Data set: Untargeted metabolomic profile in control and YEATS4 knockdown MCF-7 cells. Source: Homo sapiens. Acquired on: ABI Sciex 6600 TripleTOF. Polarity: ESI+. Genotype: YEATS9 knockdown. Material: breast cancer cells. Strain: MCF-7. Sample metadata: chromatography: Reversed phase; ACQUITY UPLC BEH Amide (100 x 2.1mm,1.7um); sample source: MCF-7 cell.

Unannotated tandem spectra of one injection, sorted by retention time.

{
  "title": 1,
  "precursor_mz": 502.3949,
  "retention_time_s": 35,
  "mzs": [359.2186, 291.2410, 247.2133, 209.1223, 177.1166, 165.0975, 133.0903, 121.0690, 89.0607, 71.0869],
  "intensities": [857, 515, 263, 295, 302, 448, 949, 303, 999, 342]
}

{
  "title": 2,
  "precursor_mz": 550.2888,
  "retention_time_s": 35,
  "mzs": [485.3762, 359.2186, 291.2458, 209.1264, 177.1128, 165.0921, 136.0656, 133.0903, 119.0886, 89.0620],
  "intensities": [26, 57, 97, 33, 26, 33, 999, 42, 114, 33]
}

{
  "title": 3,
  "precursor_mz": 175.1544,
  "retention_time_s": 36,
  "mzs": [175.1507, 146.0641, 133.1065, 119.0947, 117.0758, 105.0725, 93.0759, 92.0658, 91.0572, 81.0731],
  "intensities": [500, 500, 999, 500, 500, 749, 500, 749, 999, 500]
}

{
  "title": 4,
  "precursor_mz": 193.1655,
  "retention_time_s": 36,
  "mzs": [109.1008, 95.0865, 93.0718, 91.0532, 81.0744, 79.0624, 67.0565, 59.0513, 55.0553, 41.0406],
  "intensities": [749, 999, 999, 999, 500, 500, 999, 999, 500, 500]
}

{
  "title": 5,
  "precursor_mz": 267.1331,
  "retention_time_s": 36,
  "mzs": [121.0675, 93.0718, 91.0559, 85.0304, 83.0515, 77.0423, 69.0354, 61.0288, 57.0353, 55.0542],
  "intensities": [879, 999, 227, 327, 234, 119, 888, 168, 238, 170]
}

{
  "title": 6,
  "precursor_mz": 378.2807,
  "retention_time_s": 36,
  "mzs": [378.2807, 360.2421, 304.2063, 295.1997, 294.2153, 293.2182, 292.2083, 121.0690, 93.0745, 57.0724],
  "intensities": [999, 171, 61, 46, 46, 61, 77, 46, 46, 31]
}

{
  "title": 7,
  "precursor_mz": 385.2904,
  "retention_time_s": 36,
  "mzs": [131.0891, 119.0901, 107.0888, 105.0725, 95.0879, 93.0732, 91.0572, 81.0731, 79.0561, 67.0565],
  "intensities": [355, 340, 302, 518, 490, 847, 953, 469, 901, 999]
}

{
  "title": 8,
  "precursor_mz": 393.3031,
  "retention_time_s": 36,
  "mzs": [376.2771],
  "intensities": [999]
}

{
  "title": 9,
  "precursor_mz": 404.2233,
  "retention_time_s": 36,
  "mzs": [376.2744, 147.0696, 129.0583, 121.0690, 111.0471, 105.0725, 93.0704, 69.0354],
  "intensities": [248, 45, 63, 448, 29, 999, 37, 81]
}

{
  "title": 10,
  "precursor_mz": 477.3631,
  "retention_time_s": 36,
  "mzs": [376.2771, 147.0696, 129.0583, 121.0675, 105.0725, 102.0918, 93.0718, 83.0502, 69.0354, 60.0447],
  "intensities": [129, 62, 60, 398, 999, 392, 64, 59, 61, 567]
}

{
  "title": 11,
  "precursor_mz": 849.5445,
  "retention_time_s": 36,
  "mzs": [849.5446, 831.5478, 521.2794, 387.3021, 385.2857, 383.2746, 311.2521, 293.2423, 269.2362, 129.0551],
  "intensities": [369, 32, 24, 27, 999, 20, 61, 49, 26, 22]
}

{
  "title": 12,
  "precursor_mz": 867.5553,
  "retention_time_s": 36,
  "mzs": [867.5601, 385.2912, 311.2497],
  "intensities": [212, 999, 29]
}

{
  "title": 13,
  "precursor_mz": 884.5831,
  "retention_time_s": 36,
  "mzs": [867.5560, 385.2912],
  "intensities": [39, 999]
}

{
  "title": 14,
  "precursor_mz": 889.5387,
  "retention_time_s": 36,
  "mzs": [889.5414, 505.2552, 407.2731, 385.2912],
  "intensities": [999, 362, 13, 183]
}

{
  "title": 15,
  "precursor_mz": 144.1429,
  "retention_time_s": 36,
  "mzs": [102.0946, 88.0767, 77.0398, 74.0630, 71.0548, 57.0713, 55.0552, 44.0132, 43.0545, 41.0397],
  "intensities": [261, 579, 209, 104, 104, 677, 209, 156, 999, 737]
}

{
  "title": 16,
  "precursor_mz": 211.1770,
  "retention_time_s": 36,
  "mzs": [183.1540, 181.1416, 95.0508, 93.0690, 84.0831, 81.0706, 67.0553, 55.0563, 42.0370, 41.0388],
  "intensities": [555, 859, 333, 333, 999, 444, 444, 222, 222, 444]
}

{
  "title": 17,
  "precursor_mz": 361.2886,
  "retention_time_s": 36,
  "mzs": [133.1032, 119.0885, 105.0710, 95.0878, 93.0717, 91.0558, 81.0706, 79.0573, 67.0576, 55.0542],
  "intensities": [367, 554, 465, 551, 752, 999, 976, 627, 833, 364]
}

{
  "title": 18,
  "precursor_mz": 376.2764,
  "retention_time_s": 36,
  "mzs": [376.2741, 358.2601, 302.1970, 293.1964, 292.2130, 275.1881, 218.1309, 209.1344, 57.0703],
  "intensities": [999, 14, 90, 46, 49, 16, 9, 24, 25]
}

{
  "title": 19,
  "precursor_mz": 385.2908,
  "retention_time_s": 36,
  "mzs": [131.0890, 119.0885, 107.0873, 105.0725, 95.0878, 93.0717, 91.0572, 81.0718, 79.0573, 67.0565],
  "intensities": [378, 398, 331, 527, 514, 877, 902, 629, 898, 999]
}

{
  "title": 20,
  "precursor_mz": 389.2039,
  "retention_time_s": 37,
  "mzs": [131.0874, 119.0885, 106.0746, 105.0725, 95.0864, 93.0717, 91.0572, 81.0718, 79.0548, 67.0553],
  "intensities": [229, 266, 383, 999, 456, 719, 590, 498, 476, 453]
}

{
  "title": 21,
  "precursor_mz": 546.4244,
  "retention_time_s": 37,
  "mzs": [529.3964, 403.2469, 291.2432, 247.2176, 209.1242, 177.1165, 165.0956, 133.0886, 89.0620, 71.0868],
  "intensities": [734, 535, 614, 249, 230, 459, 266, 999, 806, 225]
}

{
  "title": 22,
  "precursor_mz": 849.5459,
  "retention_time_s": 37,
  "mzs": [849.5399, 529.3964, 403.2469, 385.2910, 311.2470, 293.2373, 291.2432, 165.0956, 133.0902, 89.0593],
  "intensities": [380, 79, 103, 999, 77, 61, 97, 64, 76, 69]
}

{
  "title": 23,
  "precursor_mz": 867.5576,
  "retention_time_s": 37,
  "mzs": [867.5513, 695.5283, 385.2882, 311.2470, 293.2373],
  "intensities": [251, 24, 999, 24, 21]
}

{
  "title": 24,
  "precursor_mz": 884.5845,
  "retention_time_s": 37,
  "mzs": [867.5596, 385.2910],
  "intensities": [23, 999]
}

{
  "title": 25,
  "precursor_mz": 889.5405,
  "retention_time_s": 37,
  "mzs": [889.5367, 695.5357, 505.2517, 407.2728, 390.3307, 389.3124, 388.3065, 387.2880, 386.2902, 385.2882],
  "intensities": [999, 9, 359, 14, 21, 14, 9, 9, 25, 301]
}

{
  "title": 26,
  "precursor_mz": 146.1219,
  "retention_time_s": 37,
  "mzs": [118.0708, 91.0652, 86.1002, 77.0398, 69.0727, 58.0673, 57.0596, 44.0515, 43.0554, 41.0397],
  "intensities": [58, 58, 994, 58, 315, 58, 58, 999, 386, 236]
}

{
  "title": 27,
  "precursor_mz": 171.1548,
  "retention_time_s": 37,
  "mzs": [89.0726, 86.1015, 83.0860, 72.0462, 55.0552, 46.0664],
  "intensities": [121, 27, 164, 999, 358, 315]
}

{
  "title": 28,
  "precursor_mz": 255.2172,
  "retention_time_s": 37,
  "mzs": [175.1543, 123.1203, 109.1037, 97.1033, 95.0878, 83.0873, 81.0718, 69.0715, 67.0553, 55.0552],
  "intensities": [111, 88, 470, 112, 999, 250, 467, 153, 381, 199]
}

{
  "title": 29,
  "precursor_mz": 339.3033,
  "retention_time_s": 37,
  "mzs": [121.1030, 109.1052, 97.1019, 95.0878, 83.0873, 81.0706, 69.0704, 67.0553, 57.0352, 55.0542],
  "intensities": [358, 280, 443, 698, 738, 557, 999, 493, 358, 389]
}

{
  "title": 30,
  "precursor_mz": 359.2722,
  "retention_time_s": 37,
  "mzs": [339.2989, 121.1030, 119.0901, 95.0864, 93.0704, 91.0599, 81.0706, 79.0573, 69.0715, 67.0565],
  "intensities": [463, 841, 597, 955, 639, 413, 756, 428, 404, 999]
}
